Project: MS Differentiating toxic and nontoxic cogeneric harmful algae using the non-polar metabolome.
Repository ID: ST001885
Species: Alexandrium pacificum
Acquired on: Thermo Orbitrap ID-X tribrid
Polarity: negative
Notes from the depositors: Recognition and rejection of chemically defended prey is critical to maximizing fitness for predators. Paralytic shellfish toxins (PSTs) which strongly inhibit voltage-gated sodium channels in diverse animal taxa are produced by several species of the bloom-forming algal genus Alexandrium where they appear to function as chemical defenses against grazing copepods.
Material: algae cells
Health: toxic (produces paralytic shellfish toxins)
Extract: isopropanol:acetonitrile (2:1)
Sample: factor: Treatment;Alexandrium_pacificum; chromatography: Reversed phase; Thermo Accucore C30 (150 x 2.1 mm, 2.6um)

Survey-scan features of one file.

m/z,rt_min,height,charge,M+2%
227.181,4.31,1.6e5,-,-
830.592,4.32,3.6e5,1,-
770.434,4.32,3.0e5,-,-
199.805,4.32,2.9e5,-,-
600.499,4.32,2.7e5,-,-
927.636,4.32,2.4e5,1,-
197.808,4.33,5.6e5,-,-
195.811,4.33,4.7e5,-,-
714.508,4.33,3.6e5,1,-
1272.017,4.33,3.2e5,1,40
737.630,4.33,1.7e5,-,-
1257.969,4.33,1.7e5,-,-
468.451,4.33,1.3e5,-,-
481.463,4.35,5.1e5,1,-
823.558,4.35,3.0e5,1,-
806.484,4.35,2.7e5,1,-
530.431,4.35,2.6e5,-,-
600.499,4.35,2.5e5,1,-
1421.001,4.35,2.0e5,-,-
951.636,4.35,1.9e5,-,-
952.639,4.35,1.9e5,-,-
761.594,4.35,1.8e5,1,-
719.620,4.35,1.8e5,-,-
853.563,4.35,1.6e5,-,-
743.558,4.35,1.5e5,-,-
714.494,4.35,1.4e5,-,-
1419.997,4.35,1.3e5,-,-
675.568,4.36,8.9e5,1,17
702.531,4.36,3.7e5,1,-
467.448,4.36,3.5e5,-,-
691.661,4.36,2.6e5,1,-
749.667,4.36,2.2e5,1,-
703.515,4.36,1.7e5,-,-
1241.934,4.36,1.7e5,1,-
1009.555,4.36,1.3e5,-,-
510.462,4.36,1.3e5,-,-
170.833,4.37,8.2e5,-,-
168.836,4.37,5.2e5,-,-
172.830,4.37,4.7e5,-,-
749.473,4.37,4.7e5,1,-
651.532,4.37,3.1e5,1,-
483.454,4.37,2.3e5,-,-
1498.006,4.37,2.1e5,1,-
174.829,4.37,1.9e5,-,-
172.832,4.37,1.7e5,-,-
521.470,4.37,1.5e5,-,-
174.828,4.37,1.4e5,-,-
1240.922,4.37,1.4e5,-,-
549.490,4.38,3.8e5,1,-
869.500,4.38,1.5e5,-,-
662.499,4.38,1.4e5,-,-
611.453,4.39,7.8e5,1,-
774.495,4.39,3.0e5,1,-
255.233,4.39,2.6e5,-,-
614.498,4.39,2.0e5,-,-
811.519,4.39,1.9e5,-,-
648.601,4.39,1.5e5,-,-
819.672,4.39,1.4e5,-,-
721.502,4.39,5.6e5,1,-
764.511,4.39,1.6e5,-,-
553.494,4.40,8.4e5,1,-
1260.017,4.40,3.0e5,1,-
987.522,4.40,1.6e5,-,-
664.516,4.40,1.6e5,-,-
1347.958,4.40,1.4e5,1,-
479.448,4.41,3.4e5,-,-
821.534,4.41,2.1e5,-,-
713.492,4.41,1.9e5,-,-
1139.034,4.41,1.8e5,-,-
699.523,4.41,1.5e5,-,-
660.501,4.42,7.6e5,1,12
772.522,4.42,3.7e5,1,-
1118.934,4.42,3.4e5,1,37
173.436,4.42,1.9e5,-,-
1075.875,4.42,1.7e5,-,-
1099.664,4.43,4.1e5,1,25
552.465,4.43,3.4e5,1,-
728.547,4.43,2.4e5,1,-
997.519,4.43,2.3e5,1,-
659.505,4.43,2.3e5,-,-
607.458,4.43,2.3e5,-,-
1355.000,4.43,2.2e5,1,49
605.551,4.43,2.2e5,1,-
537.490,4.43,1.9e5,-,-
687.484,4.43,1.6e5,-,-
770.480,4.43,1.4e5,-,-
721.526,4.43,1.4e5,-,-
639.078,4.43,1.3e5,-,-
1185.994,4.44,5.2e5,1,45
636.277,4.44,3.5e5,-,-
755.532,4.44,2.2e5,-,-
642.490,4.44,2.1e5,-,-
1184.997,4.44,1.8e5,-,-
770.577,4.44,1.4e5,-,-
805.693,4.44,1.3e5,-,-
723.557,4.44,1.3e5,-,-
746.488,4.45,3.1e5,1,-
1437.065,4.45,1.9e5,-,-
665.547,4.45,1.4e5,-,-
601.029,4.45,1.4e5,-,-
